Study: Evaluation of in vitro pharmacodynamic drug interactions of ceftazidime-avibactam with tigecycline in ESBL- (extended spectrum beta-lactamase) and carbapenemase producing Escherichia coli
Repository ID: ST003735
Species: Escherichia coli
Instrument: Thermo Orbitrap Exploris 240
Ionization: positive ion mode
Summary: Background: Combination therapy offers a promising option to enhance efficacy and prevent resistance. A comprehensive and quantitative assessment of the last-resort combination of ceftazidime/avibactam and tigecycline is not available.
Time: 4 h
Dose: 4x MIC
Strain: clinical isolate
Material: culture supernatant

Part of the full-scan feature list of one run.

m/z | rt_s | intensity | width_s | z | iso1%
386.2587 | 546 | 1.3e6 | 12 | - | -
460.3122 | 546 | 1.1e6 | 15 | - | -
531.2765 | 546 | 9.3e5 | 6 | - | -
505.2319 | 546 | 8.4e5 | 16 | - | -
84.0442 | 546 | 8.0e5 | 13 | - | -
193.1313 | 546 | 6.7e5 | 11 | - | -
249.1251 | 546 | 4.9e5 | 11 | - | -
308.1237 | 546 | 1.9e6 | 9 | 1 | 16
384.1737 | 546 | 1.6e6 | 13 | - | -
421.2551 | 546 | 1.0e6 | 6 | - | -
176.1027 | 546 | 5.2e5 | 14 | - | -
578.3020 | 546 | 4.8e5 | 5 | - | -
414.1979 | 547 | 1.5e6 | 10 | 1 | 20
473.2345 | 547 | 1.3e6 | 9 | 1 | 25
359.1920 | 547 | 1.0e6 | 13 | - | -
124.0787 | 547 | 1.0e6 | 10 | - | -
556.2713 | 547 | 8.5e5 | 8 | - | -
712.3607 | 547 | 5.4e5 | 5 | - | -
217.1249 | 547 | 5.3e5 | 5 | - | -
267.1171 | 548 | 7.0e5 | 11 | - | -
184.0713 | 548 | 6.2e5 | 6 | - | -
301.1501 | 549 | 1.7e6 | 9 | 1 | 20
122.0998 | 549 | 1.3e6 | 4 | - | -
148.0773 | 549 | 6.6e5 | 26 | - | -
424.2073 | 550 | 1.7e6 | 6 | 1 | 24
134.0809 | 550 | 1.5e6 | 9 | - | -
283.1395 | 550 | 1.3e6 | 11 | 1 | 17
189.0868 | 550 | 5.4e5 | 12 | - | -
738.3764 | 550 | 5.1e5 | 11 | - | -
260.1601 | 550 | 5.0e5 | 6 | - | -
150.0581 | 551 | 3.5e6 | 12 | - | -
217.1291 | 551 | 1.7e6 | 11 | - | -
368.2287 | 551 | 1.6e6 | 13 | 1 | 30
521.2810 | 552 | 2.7e6 | 5 | 1 | 22
86.0599 | 552 | 1.1e6 | 19 | - | -
98.0599 | 552 | 6.9e5 | 10 | - | -
543.2625 | 552 | 6.3e5 | 5 | - | -
306.1655 | 552 | 6.2e5 | 11 | - | -
72.0806 | 553 | 4.5e6 | 16 | - | -
148.0602 | 553 | 9.1e5 | 6 | - | -
287.1031 | 553 | 5.4e5 | 12 | - | -
262.1411 | 553 | 4.9e5 | 6 | - | -
428.2136 | 553 | 4.7e5 | 7 | - | -
475.2392 | 554 | 2.6e6 | 11 | 1 | 25
322.1426 | 554 | 2.1e6 | 8 | 1 | 15
159.0762 | 555 | 5.3e5 | 8 | - | -
357.1764 | 556 | 3.5e6 | 13 | 1 | 16
589.3655 | 556 | 2.1e6 | 10 | 1 | 23
334.1393 | 556 | 1.2e6 | 7 | 1 | 16
271.1510 | 556 | 6.4e5 | 8 | - | -
284.1319 | 556 | 5.1e5 | 6 | - | -
349.1502 | 556 | 5.0e5 | 7 | - | -
474.2552 | 556 | 4.8e5 | 6 | - | -
318.1655 | 557 | 1.0e6 | 16 | - | -
345.1877 | 557 | 8.5e5 | 6 | 1 | 14
502.3339 | 557 | 3.5e6 | 10 | 1 | 24
403.1753 | 557 | 2.3e6 | 6 | 1 | 24
239.1023 | 557 | 1.5e6 | 6 | 1 | 14
455.2242 | 557 | 6.3e5 | 8 | - | -
150.0581 | 558 | 3.5e6 | 5 | - | -
146.0809 | 558 | 6.5e5 | 20 | - | -
398.2394 | 559 | 8.7e5 | 17 | 1 | 22
463.1850 | 559 | 5.1e5 | 10 | 1 | 18
386.1918 | 560 | 6.3e5 | 9 | 1 | 24
287.1168 | 560 | 5.2e5 | 10 | - | -
388.1508 | 561 | 1.9e6 | 9 | 1 | 13
332.1811 | 561 | 1.5e6 | 6 | 1 | 18
383.2032 | 561 | 9.4e5 | 10 | 1 | 19
581.2951 | 561 | 4.7e5 | 8 | 1 | 51
74.0599 | 562 | 4.0e6 | 18 | - | -
182.0921 | 562 | 3.9e6 | 13 | 1 | 10
444.3174 | 562 | 1.2e6 | 10 | 1 | 25
487.2504 | 562 | 7.9e5 | 10 | 1 | 27
724.3723 | 562 | 7.3e5 | 9 | - | -
482.2351 | 562 | 5.0e5 | 8 | - | -
150.0581 | 563 | 3.6e6 | 6 | - | -
199.1075 | 564 | 1.6e6 | 10 | 1 | 9
685.3503 | 564 | 4.9e5 | 9 | - | -
72.0806 | 565 | 4.3e6 | 5 | - | -
249.0979 | 565 | 1.4e6 | 8 | 1 | 16
289.0903 | 565 | 7.2e5 | 11 | 1 | 15
408.1849 | 565 | 4.9e5 | 8 | - | -
421.1748 | 565 | 4.6e5 | 13 | - | -
386.2030 | 566 | 1.2e6 | 9 | 1 | 23
287.1478 | 566 | 8.2e5 | 8 | - | -
75.0261 | 566 | 4.9e5 | 10 | - | -
188.0349 | 566 | 4.6e5 | 9 | - | -
265.1292 | 567 | 1.6e6 | 9 | 1 | 12
149.0264 | 567 | 7.3e5 | 8 | - | -
74.0235 | 567 | 6.2e5 | 9 | - | -
303.1447 | 567 | 5.9e5 | 12 | - | -
393.2492 | 568 | 2.8e6 | 8 | 1 | 20
467.2606 | 568 | 7.9e5 | 7 | 1 | 17
456.3175 | 568 | 7.7e5 | 13 | 1 | 24
487.2028 | 568 | 7.6e5 | 6 | - | -
325.1502 | 569 | 6.6e5 | 16 | 1 | 22
487.2392 | 569 | 6.4e5 | 11 | - | -
198.1235 | 569 | 6.0e5 | 14 | - | -
476.2821 | 569 | 5.5e5 | 9 | 1 | 27
86.0962 | 570 | 6.0e6 | 5 | - | -
118.0861 | 570 | 5.3e6 | 33 | 1 | 6
279.1448 | 570 | 4.4e6 | 9 | 1 | 15
72.0806 | 570 | 4.0e6 | 6 | - | -
431.2132 | 570 | 1.3e6 | 16 | 1 | 18
304.1499 | 570 | 1.2e6 | 9 | 1 | 17
345.1765 | 570 | 2.1e6 | 8 | 1 | 15
269.1105 | 571 | 4.7e5 | 5 | - | -
247.1286 | 572 | 5.9e6 | 6 | 1 | 11
440.2246 | 572 | 1.5e6 | 8 | 1 | 22
183.1126 | 572 | 1.4e6 | 6 | - | -
222.0759 | 572 | 9.3e5 | 6 | 1 | 13
375.1693 | 572 | 5.8e5 | 7 | - | -
261.0901 | 573 | 4.0e6 | 6 | 1 | 12
642.3081 | 573 | 7.2e5 | 7 | 1 | 27
368.1925 | 573 | 5.9e5 | 7 | - | -
72.0806 | 574 | 4.1e6 | 6 | - | -
150.0581 | 574 | 3.7e6 | 12 | - | -
558.2873 | 574 | 2.1e6 | 9 | 1 | 24
475.2393 | 574 | 1.6e6 | 12 | 1 | 20
506.2964 | 574 | 7.9e5 | 21 | - | -
315.1771 | 574 | 7.3e5 | 7 | - | -
495.2555 | 574 | 7.2e5 | 15 | 1 | 30
167.0894 | 574 | 6.8e5 | 109 | - | -
104.0527 | 574 | 5.1e5 | 33 | - | -
365.1050 | 574 | 4.9e5 | 6 | - | -
244.1289 | 575 | 3.6e6 | 7 | 1 | 12
465.2008 | 575 | 2.9e6 | 9 | 1 | 19
449.2139 | 575 | 2.8e6 | 6 | 1 | 23
373.2554 | 575 | 1.6e6 | 12 | 1 | 18
189.1231 | 575 | 1.6e6 | 41 | 1 | 14
302.1819 | 575 | 1.5e6 | 10 | 1 | 17
459.2445 | 575 | 8.1e5 | 8 | 1 | 17
180.0864 | 576 | 1.4e6 | 7 | 1 | 7
362.1918 | 577 | 9.6e5 | 10 | 1 | 18
303.1294 | 578 | 6.2e5 | 10 | - | -
72.0806 | 579 | 4.2e6 | 5 | - | -
736.3608 | 579 | 2.2e6 | 15 | 1 | 36
265.0850 | 579 | 9.8e5 | 7 | - | -
543.2763 | 579 | 6.8e5 | 11 | - | -
721.3136 | 579 | 6.0e5 | 10 | 1 | 33
104.0526 | 579 | 6.0e5 | 15 | - | -
253.0929 | 579 | 5.5e5 | 7 | - | -
354.0783 | 579 | 5.5e5 | 7 | - | -
387.1869 | 579 | 4.7e5 | 8 | - | -
301.0824 | 580 | 1.1e6 | 10 | 1 | 10
488.2342 | 581 | 9.7e5 | 6 | 1 | 20
227.1387 | 581 | 6.1e5 | 25 | - | -
536.2369 | 581 | 5.8e5 | 5 | - | -
403.2182 | 581 | 4.6e5 | 7 | - | -
355.1971 | 581 | 2.0e6 | 10 | 1 | 20
239.1023 | 581 | 1.9e6 | 7 | 1 | 13
416.2135 | 581 | 7.6e5 | 12 | 1 | 25
293.1128 | 581 | 5.6e5 | 16 | - | -
193.6327 | 581 | 5.2e5 | 5 | - | -
166.0859 | 582 | 5.6e6 | 9 | - | -
247.1285 | 582 | 3.7e6 | 8 | - | -
501.3132 | 582 | 7.6e5 | 9 | 1 | 29
656.3234 | 582 | 6.5e5 | 9 | 1 | 36
193.1312 | 583 | 5.5e6 | 5 | - | -
150.0581 | 583 | 3.5e6 | 16 | - | -
318.1654 | 583 | 2.1e6 | 17 | 1 | 14
76.0391 | 583 | 1.7e6 | 3 | - | -
244.1652 | 583 | 1.7e6 | 15 | - | -
289.1501 | 583 | 8.5e5 | 10 | - | -
258.1372 | 583 | 6.2e5 | 4 | - | -
416.2861 | 583 | 6.1e5 | 9 | - | -
613.2481 | 583 | 4.9e5 | 6 | 1 | 30
86.0962 | 584 | 6.0e6 | 6 | - | -
340.1867 | 584 | 9.5e5 | 8 | 1 | 21
259.1417 | 584 | 8.8e5 | 7 | - | -
575.3024 | 584 | 7.1e5 | 6 | - | -
203.1136 | 585 | 1.6e6 | 6 | 1 | 9
267.1084 | 585 | 1.3e6 | 6 | - | -
241.1179 | 585 | 1.2e6 | 7 | - | -
206.1020 | 585 | 1.1e6 | 7 | - | -
155.0925 | 585 | 4.8e5 | 8 | - | -
74.0598 | 586 | 2.2e6 | 10 | - | -
331.1719 | 586 | 1.4e6 | 7 | 1 | 16
512.2540 | 586 | 7.2e5 | 31 | - | -
560.3031 | 586 | 5.3e5 | 6 | - | -
328.1974 | 587 | 1.6e6 | 7 | - | -
553.8003 | 587 | 1.4e6 | 23 | 2 | 73
301.1501 | 587 | 7.5e5 | 6 | - | -
344.1811 | 587 | 7.3e5 | 7 | 1 | 24
430.1926 | 587 | 6.8e5 | 7 | - | -
287.1709 | 588 | 3.6e6 | 10 | 1 | 15
357.1876 | 588 | 2.1e6 | 6 | 1 | 14
311.1345 | 588 | 9.5e5 | 6 | - | -
243.1448 | 588 | 7.0e5 | 15 | - | -
427.1817 | 588 | 6.6e5 | 8 | - | -
288.2026 | 589 | 4.1e6 | 8 | 1 | 13
192.0864 | 589 | 6.3e5 | 16 | - | -
303.1658 | 590 | 1.2e6 | 8 | 1 | 14
536.3182 | 590 | 9.0e5 | 10 | 1 | 31
598.3182 | 590 | 8.1e5 | 10 | 1 | 28
617.3602 | 590 | 7.8e5 | 9 | - | -
511.2502 | 591 | 3.2e6 | 31 | - | -
298.1869 | 591 | 2.1e6 | 12 | - | -
246.1445 | 591 | 1.9e6 | 10 | - | -
203.1024 | 591 | 1.9e6 | 8 | 1 | 11
186.1234 | 591 | 1.2e6 | 6 | 2 | 22
304.1498 | 591 | 1.1e6 | 7 | 1 | 15
274.1394 | 591 | 9.1e5 | 9 | - | -
465.2007 | 592 | 2.2e6 | 8 | 1 | 21
616.2924 | 592 | 1.4e6 | 8 | 1 | 27
626.3128 | 592 | 1.0e6 | 14 | 1 | 41
129.0656 | 593 | 5.3e5 | 7 | - | -
166.0860 | 594 | 5.8e6 | 8 | - | -
118.0860 | 594 | 4.7e6 | 6 | - | -
265.0850 | 594 | 3.3e6 | 7 | 1 | 9
150.0581 | 594 | 3.3e6 | 6 | - | -
74.0599 | 594 | 2.1e6 | 12 | - | -
275.1233 | 594 | 8.8e5 | 10 | - | -
261.1442 | 594 | 8.0e5 | 11 | - | -
410.1917 | 594 | 5.8e5 | 8 | - | -
186.6251 | 594 | 5.4e5 | 6 | - | -
486.2551 | 594 | 5.4e5 | 8 | - | -
274.1757 | 594 | 1.1e6 | 12 | 1 | 23
370.1579 | 594 | 1.1e6 | 6 | 1 | 18
473.1873 | 594 | 5.8e5 | 12 | - | -
287.1346 | 594 | 4.9e5 | 8 | - | -
327.1658 | 594 | 4.8e5 | 18 | - | -
376.1710 | 595 | 2.5e6 | 7 | 1 | 19
161.0918 | 595 | 2.1e6 | 11 | 1 | 9
175.1075 | 595 | 8.5e5 | 26 | - | -
186.1235 | 596 | 2.9e6 | 7 | - | -
233.1129 | 596 | 2.9e6 | 9 | - | -
468.2082 | 596 | 1.7e6 | 9 | 1 | 22
483.2555 | 596 | 1.6e6 | 10 | 1 | 22
287.1477 | 596 | 1.2e6 | 7 | - | -
286.1609 | 596 | 6.2e5 | 6 | - | -
571.2935 | 596 | 5.5e5 | 5 | - | -
286.1419 | 596 | 4.8e5 | 5 | - | -
390.1866 | 597 | 2.4e6 | 8 | 1 | 17
408.1760 | 597 | 1.9e6 | 7 | 1 | 17
424.2632 | 597 | 1.1e6 | 14 | - | -
437.2501 | 597 | 1.0e6 | 9 | 1 | 22
166.0860 | 598 | 5.8e6 | 12 | - | -
118.0860 | 598 | 5.1e6 | 7 | - | -
274.1869 | 598 | 8.6e5 | 10 | - | -
269.1639 | 599 | 2.5e6 | 9 | - | -
271.1674 | 599 | 7.8e5 | 8 | - | -
488.3071 | 599 | 6.0e5 | 9 | 1 | 24
423.2596 | 600 | 4.4e6 | 14 | - | -
170.0922 | 600 | 1.8e6 | 11 | - | -
291.1422 | 600 | 1.5e6 | 8 | 1 | 14
269.1700 | 600 | 1.0e6 | 11 | - | -
269.1508 | 600 | 7.7e5 | 18 | - | -
104.0704 | 601 | 5.2e6 | 14 | - | -
258.1444 | 601 | 1.9e6 | 4 | - | -
261.1442 | 601 | 1.8e6 | 4 | - | -
279.1005 | 601 | 6.8e5 | 5 | - | -
263.1057 | 601 | 5.4e5 | 4 | - | -
269.1104 | 602 | 2.8e6 | 7 | 1 | 12
284.1713 | 602 | 1.4e6 | 7 | 1 | 11
258.1559 | 602 | 6.7e5 | 9 | - | -
594.2976 | 602 | 5.0e5 | 8 | 1 | 31
533.2322 | 602 | 4.9e5 | 10 | 1 | 41
72.0806 | 603 | 5.1e6 | 43 | 1 | 5
493.2498 | 604 | 3.3e6 | 6 | 1 | 25
148.0602 | 604 | 3.1e6 | 7 | 1 | 7
446.2968 | 604 | 2.1e6 | 10 | 1 | 23
120.0806 | 604 | 1.9e6 | 48 | - | -
580.2816 | 604 | 1.1e6 | 6 | 1 | 28
72.0794 | 604 | 1.0e6 | 7 | - | -
229.1180 | 604 | 9.1e5 | 7 | - | -
248.1256 | 604 | 8.9e5 | 7 | - | -
515.2318 | 604 | 6.3e5 | 6 | - | -
130.0496 | 604 | 6.0e5 | 36 | - | -
285.0842 | 604 | 4.9e5 | 8 | - | -
334.1604 | 605 | 3.0e6 | 8 | 1 | 17
537.2183 | 605 | 1.1e6 | 6 | 1 | 29
269.1132 | 606 | 2.3e6 | 6 | 1 | 14
475.2392 | 606 | 2.0e6 | 17 | 1 | 19
131.1177 | 606 | 6.1e5 | 149 | - | -
471.2191 | 606 | 5.1e5 | 7 | - | -
190.1184 | 606 | 1.6e6 | 7 | 1 | 7
624.2974 | 606 | 5.1e5 | 13 | 1 | 30
291.0971 | 607 | 5.4e6 | 7 | 1 | 16
313.0791 | 607 | 6.5e5 | 7 | - | -
244.1654 | 607 | 5.3e5 | 12 | - | -
403.2184 | 607 | 5.0e5 | 9 | 1 | 23
751.3715 | 608 | 1.2e6 | 7 | 1 | 35
106.0496 | 608 | 8.4e5 | 4 | - | -
414.2091 | 608 | 7.7e5 | 9 | 1 | 23
304.1498 | 608 | 5.9e5 | 8 | - | -
458.2968 | 608 | 5.0e5 | 10 | - | -
133.0605 | 608 | 4.9e5 | 6 | - | -
179.1282 | 609 | 1.6e6 | 7 | 2 | 20
388.1345 | 609 | 6.5e5 | 5 | - | -
104.0704 | 610 | 4.0e6 | 8 | - | -
398.1685 | 610 | 5.0e5 | 7 | - | -
587.2596 | 611 | 1.5e6 | 9 | 1 | 27
106.0497 | 611 | 1.1e6 | 6 | - | -
358.2463 | 611 | 5.3e5 | 9 | - | -
191.1024 | 612 | 1.6e6 | 11 | - | -
561.7978 | 612 | 9.0e5 | 11 | 1 | 22
410.1553 | 612 | 6.6e5 | 6 | - | -
457.2399 | 613 | 1.4e6 | 10 | 1 | 21
216.0865 | 613 | 5.5e5 | 7 | - | -
270.1809 | 614 | 3.0e6 | 11 | 1 | 13
345.2492 | 614 | 1.4e6 | 11 | 1 | 26
354.2132 | 614 | 6.1e5 | 6 | - | -
568.2716 | 615 | 3.0e6 | 16 | 1 | 27
251.1500 | 615 | 2.7e6 | 44 | 1 | 15
269.1678 | 615 | 1.8e6 | 15 | - | -
291.1423 | 615 | 1.6e6 | 15 | - | -
346.0542 | 615 | 1.1e6 | 6 | - | -
562.2990 | 615 | 4.6e5 | 15 | 2 | 43
390.1867 | 616 | 2.0e6 | 6 | 1 | 23
271.1673 | 616 | 1.0e6 | 13 | - | -
128.0704 | 616 | 4.6e5 | 51 | - | -
272.1349 | 618 | 3.3e6 | 7 | 1 | 13
245.1063 | 618 | 1.4e6 | 9 | - | -
555.2286 | 618 | 1.2e6 | 6 | 1 | 19
412.1838 | 618 | 8.0e5 | 10 | 1 | 22
568.2597 | 618 | 6.4e5 | 7 | 1 | 21
329.1816 | 618 | 5.6e5 | 16 | - | -
333.1053 | 618 | 4.8e5 | 7 | - | -
270.1576 | 619 | 2.5e6 | 12 | 1 | 10
156.0766 | 619 | 2.4e6 | 14 | 1 | 9
613.2484 | 619 | 6.1e5 | 6 | - | -
331.1608 | 619 | 5.6e5 | 11 | - | -
110.0711 | 619 | 5.0e5 | 15 | - | -
247.1284 | 620 | 4.7e6 | 4 | - | -
502.2499 | 620 | 2.5e6 | 7 | 1 | 28
246.1100 | 620 | 1.6e6 | 8 | - | -
74.0599 | 620 | 1.5e6 | 27 | - | -
267.0949 | 620 | 1.5e6 | 7 | 1 | 11
286.1504 | 620 | 1.3e6 | 7 | - | -
515.2815 | 620 | 1.3e6 | 7 | 1 | 25
516.3131 | 620 | 1.3e6 | 8 | 1 | 24
343.1720 | 620 | 5.3e5 | 9 | - | -
148.0602 | 620 | 5.1e5 | 7 | - | -
228.4163 | 620 | 4.9e5 | 10 | - | -
578.2657 | 621 | 2.0e6 | 7 | 1 | 24
489.2184 | 621 | 1.6e6 | 6 | 1 | 19
70.0637 | 621 | 1.2e6 | 8 | - | -
591.2969 | 621 | 1.0e6 | 7 | 1 | 30
356.1425 | 621 | 6.4e5 | 8 | 1 | 36
61.2786 | 621 | 5.2e5 | 7 | - | -
600.2172 | 621 | 4.6e5 | 8 | 1 | 30
755.3551 | 622 | 9.6e5 | 9 | 1 | 43
536.3070 | 622 | 8.6e5 | 8 | 1 | 23
525.3387 | 623 | 1.9e6 | 28 | 1 | 28
604.2812 | 623 | 7.8e5 | 11 | 1 | 32
420.1848 | 623 | 5.6e5 | 12 | 1 | 21
455.3054 | 624 | 2.1e6 | 17 | - | -
475.2393 | 624 | 1.1e6 | 8 | 1 | 19
112.0867 | 624 | 5.1e5 | 21 | - | -
256.1653 | 625 | 1.8e6 | 7 | 1 | 11
227.6546 | 625 | 9.7e5 | 16 | 2 | 27
318.1655 | 625 | 8.2e5 | 7 | 1 | 16
361.1713 | 625 | 5.4e5 | 6 | - | -
428.2103 | 625 | 5.2e5 | 8 | 2 | 43
199.0823 | 625 | 5.1e5 | 7 | - | -
409.2551 | 625 | 4.9e5 | 9 | - | -
365.2179 | 625 | 4.8e5 | 9 | 1 | 22
120.0806 | 626 | 1.8e6 | 16 | - | -
323.1841 | 626 | 1.3e6 | 7 | - | -
276.1074 | 626 | 1.1e6 | 7 | 1 | 12
695.3455 | 626 | 4.9e5 | 13 | 1 | 32
428.2862 | 627 | 8.5e5 | 19 | 1 | 21
608.2639 | 627 | 5.0e5 | 9 | - | -
244.1289 | 628 | 3.2e6 | 7 | - | -
150.0581 | 628 | 3.2e6 | 11 | - | -
586.2821 | 628 | 2.3e6 | 11 | 1 | 26
258.1558 | 628 | 1.0e6 | 7 | - | -
168.0765 | 629 | 3.9e6 | 8 | 1 | 8
372.1874 | 629 | 8.8e5 | 7 | 1 | 17
460.2329 | 629 | 7.7e5 | 9 | 1 | 22
485.2347 | 629 | 5.9e5 | 17 | - | -
667.3398 | 629 | 4.6e5 | 11 | 1 | 32
72.0806 | 630 | 3.7e6 | 10 | - | -
384.1873 | 630 | 2.5e6 | 8 | 1 | 18
229.1293 | 630 | 1.6e6 | 8 | 1 | 10
506.2240 | 630 | 5.4e5 | 6 | 1 | 28
430.1928 | 630 | 4.6e5 | 11 | 1 | 30
467.2607 | 631 | 1.3e6 | 7 | 1 | 25
244.1653 | 631 | 8.1e5 | 6 | 1 | 11
227.1024 | 631 | 1.8e6 | 19 | 1 | 14
230.1496 | 631 | 9.4e5 | 8 | 1 | 15
520.2760 | 631 | 7.8e5 | 17 | 1 | 31
311.1234 | 632 | 1.5e6 | 7 | - | -
293.1128 | 632 | 1.2e6 | 6 | 1 | 15
581.8134 | 632 | 9.0e5 | 11 | 2 | 51
230.1132 | 632 | 6.1e5 | 6 | - | -
346.1604 | 632 | 5.6e5 | 6 | - | -
275.1347 | 632 | 5.3e5 | 6 | - | -
90.0548 | 633 | 3.2e6 | 27 | - | -
147.0762 | 634 | 2.3e6 | 14 | 1 | 7
237.0901 | 634 | 1.3e6 | 20 | - | -
221.1129 | 634 | 8.2e5 | 12 | - | -
556.2716 | 634 | 6.8e5 | 11 | 1 | 27
359.2648 | 635 | 8.0e5 | 11 | 1 | 19
562.2707 | 635 | 7.8e5 | 7 | 1 | 26
511.3230 | 635 | 6.4e5 | 11 | 1 | 41
458.2966 | 635 | 6.3e5 | 8 | - | -
72.0806 | 636 | 3.9e6 | 5 | - | -
150.0581 | 636 | 3.5e6 | 7 | - | -
